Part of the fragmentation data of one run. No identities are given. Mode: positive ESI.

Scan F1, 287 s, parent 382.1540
{"peaks": {"69.0693": 600, "71.9740": 54, "97.0632": 352, "98.0705": 76, "113.0212": 104, "115.0755": 696, "141.0178": 255, "171.1014": 999, "172.1057": 84, "189.1112": 262}}

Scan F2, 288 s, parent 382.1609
{"peaks": {"69.0693": 999, "73.0613": 100, "97.0642": 336, "113.0231": 94, "115.0749": 637, "141.0194": 290, "159.0275": 173, "171.1019": 961, "172.1012": 110, "189.1119": 374}}

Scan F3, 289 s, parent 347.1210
{"peaks": {"69.0697": 999, "71.0126": 154, "73.0278": 231, "85.0293": 374, "97.0635": 317, "101.0228": 115, "113.0230": 399, "131.0325": 114, "141.0191": 116, "171.1018": 236}}

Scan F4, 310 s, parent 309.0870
{"peaks": {"69.0354": 49, "91.0541": 30, "97.0268": 32, "99.0493": 33, "119.0511": 194, "127.0360": 60, "147.0435": 999, "148.0485": 129, "148.0813": 30}}

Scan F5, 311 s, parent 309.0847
{"peaks": {"69.0325": 36, "91.0535": 43, "99.0401": 44, "119.0476": 117, "120.0689": 21, "127.0409": 42, "147.0436": 999, "148.0476": 104, "165.0499": 44}}

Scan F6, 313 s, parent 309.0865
{"peaks": {"69.0337": 104, "91.0550": 42, "119.0503": 141, "120.0583": 29, "127.0412": 42, "147.0446": 999, "148.0486": 117}}

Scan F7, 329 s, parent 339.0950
{"peaks": {"99.0442": 53, "137.0563": 80, "145.0276": 381, "149.0596": 55, "177.0549": 999, "178.0624": 102, "261.1217": 59}}

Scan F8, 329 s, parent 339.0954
{"peaks": {"69.0358": 68, "117.0401": 95, "127.0371": 81, "145.0323": 280, "146.0311": 49, "177.0544": 999, "178.0565": 118}}

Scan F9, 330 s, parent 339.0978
{"peaks": {"89.0378": 50, "127.0334": 53, "145.0275": 392, "163.0331": 43, "177.0546": 999, "178.0558": 153, "179.0602": 66, "261.1022": 50}}

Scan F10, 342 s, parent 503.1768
{"peaks": {"137.0589": 999, "138.0667": 140, "161.0587": 330, "175.0732": 320, "177.0539": 142, "187.0795": 182, "279.1024": 257, "291.0997": 149, "311.1263": 540, "323.1303": 183}}

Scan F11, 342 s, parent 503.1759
{"peaks": {"137.0596": 999, "161.0596": 154, "175.0749": 278, "187.0743": 153, "251.1044": 81, "279.1042": 224, "291.1232": 84, "311.1257": 460, "312.1264": 124, "323.1269": 216}}

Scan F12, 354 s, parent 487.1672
{"peaks": {"145.0274": 55, "177.0534": 999, "178.0585": 118, "195.0628": 52, "321.0949": 117, "339.1046": 115, "340.1153": 43}}

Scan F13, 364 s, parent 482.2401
{"peaks": {"115.0395": 66, "133.0495": 111, "145.0495": 57, "153.1261": 999, "154.1304": 135, "163.0482": 160, "164.0411": 92, "171.1325": 56, "223.1105": 57, "326.0861": 89}}

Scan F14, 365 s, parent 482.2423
{"peaks": {"121.1306": 65, "133.0470": 107, "135.1164": 79, "147.0444": 60, "153.1280": 999, "154.1293": 254, "163.0400": 79, "164.0448": 58, "165.0537": 64, "318.0756": 68}}

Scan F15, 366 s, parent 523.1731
{"peaks": {"145.0285": 70, "149.0665": 60, "163.0410": 24, "177.0541": 999, "178.0593": 107, "211.0915": 26, "219.1004": 52, "321.0909": 74, "322.1167": 23, "339.1023": 105}}

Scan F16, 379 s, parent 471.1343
{"peaks": {"71.0504": 40, "85.0286": 112, "111.0463": 57, "129.0555": 58, "135.0413": 38, "163.0399": 999, "164.0430": 130, "181.0517": 31, "307.0827": 33, "325.0867": 60}}

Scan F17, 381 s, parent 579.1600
{"peaks": {"71.0460": 44, "85.0272": 198, "129.0544": 52, "271.0601": 999, "272.0619": 184, "273.0904": 44, "393.1037": 40, "433.1080": 435, "434.1189": 94, "445.7578": 45}}

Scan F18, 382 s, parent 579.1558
{"peaks": {"85.0272": 54, "129.0529": 59, "271.0600": 999, "272.0692": 132, "273.0617": 41, "295.3207": 35, "433.1110": 391, "434.1132": 78, "434.1895": 60}}

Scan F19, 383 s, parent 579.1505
{"peaks": {"71.0531": 47, "85.0279": 57, "129.0541": 51, "147.0570": 37, "271.0600": 999, "272.0610": 114, "273.0701": 37, "397.7227": 55, "433.1098": 425, "434.1261": 93}}

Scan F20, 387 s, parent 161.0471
{"peaks": {"63.0228": 58, "63.0514": 47, "77.0383": 83, "79.0536": 117, "89.0375": 999, "105.0685": 35, "117.0325": 132, "135.0427": 186}}

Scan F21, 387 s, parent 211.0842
{"peaks": {"79.0549": 129, "81.0706": 999, "82.0737": 66, "91.0543": 68, "91.0754": 68, "93.0720": 95, "103.0526": 65, "105.0705": 352, "109.0637": 203, "133.0666": 180}}

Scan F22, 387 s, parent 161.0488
{"peaks": {"63.0253": 53, "77.0393": 70, "79.0535": 64, "89.0385": 999, "103.0561": 83, "105.0698": 104, "115.0547": 45, "117.0332": 218, "135.0440": 335}}

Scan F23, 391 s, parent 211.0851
{"peaks": {"79.0533": 236, "81.0700": 999, "82.0732": 102, "91.0527": 89, "93.0708": 106, "105.0717": 211, "106.0712": 78, "107.0475": 86, "109.0626": 259, "133.0618": 237}}

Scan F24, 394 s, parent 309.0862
{"peaks": {"85.0306": 82, "91.0528": 112, "110.0493": 53, "119.0473": 316, "120.0640": 63, "121.0991": 119, "147.0437": 999, "148.0450": 107, "163.0444": 90}}

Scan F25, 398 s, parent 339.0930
{"peaks": {"69.0315": 32, "81.0298": 48, "83.0865": 67, "85.0277": 38, "97.0267": 83, "97.1034": 28, "145.0289": 302, "177.0552": 999, "178.0588": 129, "179.0784": 44}}

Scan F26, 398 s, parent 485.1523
{"peaks": {"71.0474": 151, "85.0288": 245, "129.0562": 188, "147.0635": 63, "157.1576": 74, "175.1708": 59, "177.0542": 999, "178.0565": 149, "179.0684": 61, "339.1082": 189}}

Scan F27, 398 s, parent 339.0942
{"peaks": {"69.0314": 32, "83.0872": 38, "89.0417": 28, "97.0314": 63, "117.0324": 39, "145.0284": 320, "177.0544": 999, "178.0582": 134, "195.0644": 37, "321.1518": 25}}

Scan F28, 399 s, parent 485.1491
{"peaks": {"71.0484": 321, "85.0300": 235, "111.0453": 46, "127.0397": 51, "129.0570": 145, "147.0671": 96, "175.1613": 57, "177.0556": 999, "178.0571": 155, "339.1158": 110}}

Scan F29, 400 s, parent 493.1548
{"peaks": {"93.0734": 33, "121.0997": 117, "145.0283": 43, "149.0946": 44, "163.0356": 43, "167.1093": 62, "177.0553": 999, "178.0592": 142, "195.0650": 43, "339.1053": 268}}

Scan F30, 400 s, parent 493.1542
{"peaks": {"121.1016": 42, "147.0426": 34, "149.0959": 57, "163.0395": 39, "167.1075": 45, "177.0547": 999, "178.0586": 103, "195.0648": 47, "339.1037": 299, "340.1124": 49}}

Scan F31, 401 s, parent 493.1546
{"peaks": {"93.0709": 31, "121.0997": 40, "149.0988": 42, "167.1080": 45, "177.0550": 999, "178.0541": 109, "195.0642": 40, "339.1057": 313, "340.1097": 31, "340.1472": 30}}

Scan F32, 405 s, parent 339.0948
{"peaks": {"69.0322": 21, "81.0335": 22, "85.0278": 37, "97.0281": 71, "117.0332": 25, "145.0287": 337, "146.0344": 35, "149.0597": 21, "177.0551": 999, "178.0585": 109}}

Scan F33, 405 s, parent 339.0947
{"peaks": {"69.0329": 26, "85.0260": 22, "89.0368": 22, "97.0287": 90, "117.0332": 35, "145.0283": 251, "146.0317": 40, "149.0636": 22, "177.0553": 999, "178.0572": 127}}

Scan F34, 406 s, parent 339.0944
{"peaks": {"85.0281": 28, "97.0286": 66, "99.0407": 22, "117.0342": 37, "145.0285": 370, "146.0316": 37, "149.0574": 35, "177.0543": 999, "178.0582": 139, "195.0630": 24}}

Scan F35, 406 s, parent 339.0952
{"peaks": {"69.0325": 29, "85.0291": 36, "97.0293": 48, "117.0328": 47, "145.0283": 248, "146.0297": 29, "149.0612": 30, "177.0551": 999, "178.0566": 114, "195.0733": 24}}

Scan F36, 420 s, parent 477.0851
{"peaks": {"121.0999": 34, "123.0789": 32, "127.0487": 35, "147.0409": 85, "163.0387": 304, "286.0893": 48, "301.0692": 999, "302.0738": 187, "317.0663": 34, "369.1733": 40}}

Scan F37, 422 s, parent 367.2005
{"peaks": {"127.0365": 85, "145.0224": 47, "163.0378": 999, "164.0426": 90, "203.0662": 114, "207.0688": 78, "221.0814": 114, "243.1137": 52, "313.1786": 156, "331.1869": 95}}

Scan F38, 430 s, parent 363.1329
{"peaks": {"81.0689": 59, "83.0468": 41, "95.0867": 88, "123.0808": 142, "125.0581": 106, "145.0284": 167, "151.0757": 202, "169.0889": 44, "177.0555": 999, "178.0585": 90}}

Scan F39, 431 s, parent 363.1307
{"peaks": {"79.0537": 89, "83.0508": 78, "95.0844": 164, "105.0701": 73, "123.0815": 177, "125.0592": 117, "145.0277": 264, "151.0761": 159, "177.0551": 999, "178.0602": 128}}

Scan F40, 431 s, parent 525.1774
{"peaks": {"123.0789": 292, "125.0596": 174, "127.0354": 131, "133.0600": 72, "145.0348": 80, "151.0765": 394, "152.0766": 69, "169.0866": 500, "173.0387": 116, "177.0553": 999}}

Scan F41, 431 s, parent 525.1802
{"peaks": {"109.0630": 67, "123.0804": 203, "125.0589": 215, "127.0400": 86, "151.0751": 588, "169.0865": 399, "170.0868": 63, "177.0553": 999, "178.0569": 105, "295.1158": 62}}

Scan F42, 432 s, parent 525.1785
{"peaks": {"95.0873": 68, "123.0807": 156, "125.0622": 118, "129.0522": 68, "151.0764": 325, "169.0871": 383, "170.0888": 61, "173.0433": 53, "177.0551": 999, "178.0587": 85}}

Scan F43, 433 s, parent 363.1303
{"peaks": {"81.0687": 70, "95.0834": 136, "109.0640": 92, "123.0790": 219, "125.0597": 162, "145.0281": 145, "151.0753": 251, "177.0549": 999, "178.0594": 147, "195.0654": 65}}

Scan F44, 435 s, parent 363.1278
{"peaks": {"79.0523": 61, "81.0696": 150, "83.0495": 92, "95.0860": 143, "123.0795": 245, "125.0624": 91, "145.0295": 244, "151.0756": 119, "177.0555": 999, "178.0572": 179}}

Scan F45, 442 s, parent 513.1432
{"peaks": {"71.0483": 74, "85.0276": 174, "111.0476": 52, "127.0366": 97, "129.0497": 53, "163.0399": 999, "164.0420": 207, "165.0647": 49, "291.0866": 68, "309.1110": 47}}

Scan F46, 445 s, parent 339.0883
{"peaks": {"69.0327": 69, "85.0303": 64, "145.0284": 271, "163.0560": 57, "173.0869": 54, "177.0540": 999, "178.0590": 183}}

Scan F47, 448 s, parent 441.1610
{"peaks": {"85.0574": 39, "103.0545": 57, "131.0482": 999, "132.0514": 39, "149.0613": 158, "191.0633": 41, "275.0946": 47, "276.0867": 51, "293.1035": 153, "294.1004": 70}}

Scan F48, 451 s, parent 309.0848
{"peaks": {"95.0490": 38, "107.0563": 39, "117.0330": 80, "121.1007": 54, "135.0447": 126, "145.0289": 110, "147.0458": 36, "163.0386": 999, "164.0424": 190}}

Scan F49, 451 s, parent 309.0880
{"peaks": {"89.0368": 58, "93.0696": 40, "117.0336": 115, "121.1040": 80, "135.0416": 53, "135.0928": 36, "145.0293": 144, "147.0443": 44, "163.0392": 999, "164.0423": 72}}

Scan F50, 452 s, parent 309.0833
{"peaks": {"89.0377": 45, "117.0332": 71, "119.0459": 38, "121.1020": 69, "135.0421": 67, "135.0732": 44, "145.0294": 166, "147.0472": 42, "163.0397": 999, "164.0440": 106}}

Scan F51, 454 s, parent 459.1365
{"peaks": {"105.0165": 170, "127.0391": 323, "133.0632": 298, "133.1022": 173, "145.0496": 169, "151.0760": 180, "161.0631": 674, "179.0692": 490, "193.0865": 999, "194.0902": 169}}

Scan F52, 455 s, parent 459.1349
{"peaks": {"81.0722": 140, "109.0306": 141, "127.0440": 155, "133.0650": 509, "145.0475": 186, "151.0754": 276, "161.0592": 940, "179.0694": 491, "193.0846": 999, "211.0959": 175}}

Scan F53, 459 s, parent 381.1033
{"peaks": {"85.0277": 77, "117.0318": 41, "127.0385": 76, "145.0284": 199, "159.1228": 47, "177.0547": 999, "178.0534": 84}}

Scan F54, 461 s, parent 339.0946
{"peaks": {"69.0300": 48, "123.0439": 48, "145.0292": 488, "149.0862": 50, "177.0554": 999, "177.1364": 65, "178.0603": 118}}

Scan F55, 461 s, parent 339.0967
{"peaks": {"69.0306": 38, "93.0690": 48, "97.0302": 63, "109.0258": 45, "117.0344": 36, "145.0284": 324, "177.0567": 999, "178.0586": 113}}

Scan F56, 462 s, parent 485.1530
{"peaks": {"71.0504": 129, "85.0301": 247, "129.0564": 116, "135.1122": 146, "147.0653": 106, "177.0536": 999, "178.0584": 130, "219.1783": 279, "287.0989": 94, "339.1051": 161}}

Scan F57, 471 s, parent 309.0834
{"peaks": {"79.0552": 33, "83.0838": 49, "121.0969": 87, "129.0558": 50, "135.0442": 163, "145.0252": 136, "163.0389": 999, "164.0419": 101}}

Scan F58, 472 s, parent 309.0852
{"peaks": {"83.0493": 53, "111.0416": 21, "117.0331": 64, "135.0437": 114, "145.0307": 74, "147.0430": 60, "163.0397": 999, "164.0421": 136}}

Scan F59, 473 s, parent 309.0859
{"peaks": {"83.0460": 37, "89.0359": 23, "117.0308": 24, "119.0534": 21, "135.0435": 52, "145.0297": 106, "147.0462": 52, "163.0384": 999, "164.0421": 103}}

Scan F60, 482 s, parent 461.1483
{"peaks": {"85.0269": 131, "93.0709": 108, "105.0149": 208, "135.0801": 145, "163.0753": 510, "181.0857": 267, "182.0874": 111, "195.1009": 999, "196.1066": 151, "213.1151": 137}}

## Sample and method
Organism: Eremophila decipiens
Instrument: micrOTOF-Q II
Study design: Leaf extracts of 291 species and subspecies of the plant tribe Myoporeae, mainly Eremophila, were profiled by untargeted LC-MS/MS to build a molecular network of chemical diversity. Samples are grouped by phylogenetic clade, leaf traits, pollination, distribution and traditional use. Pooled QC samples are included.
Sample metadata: material: leaf extract; setting: eremean; phylogenetic clade: h14
Title: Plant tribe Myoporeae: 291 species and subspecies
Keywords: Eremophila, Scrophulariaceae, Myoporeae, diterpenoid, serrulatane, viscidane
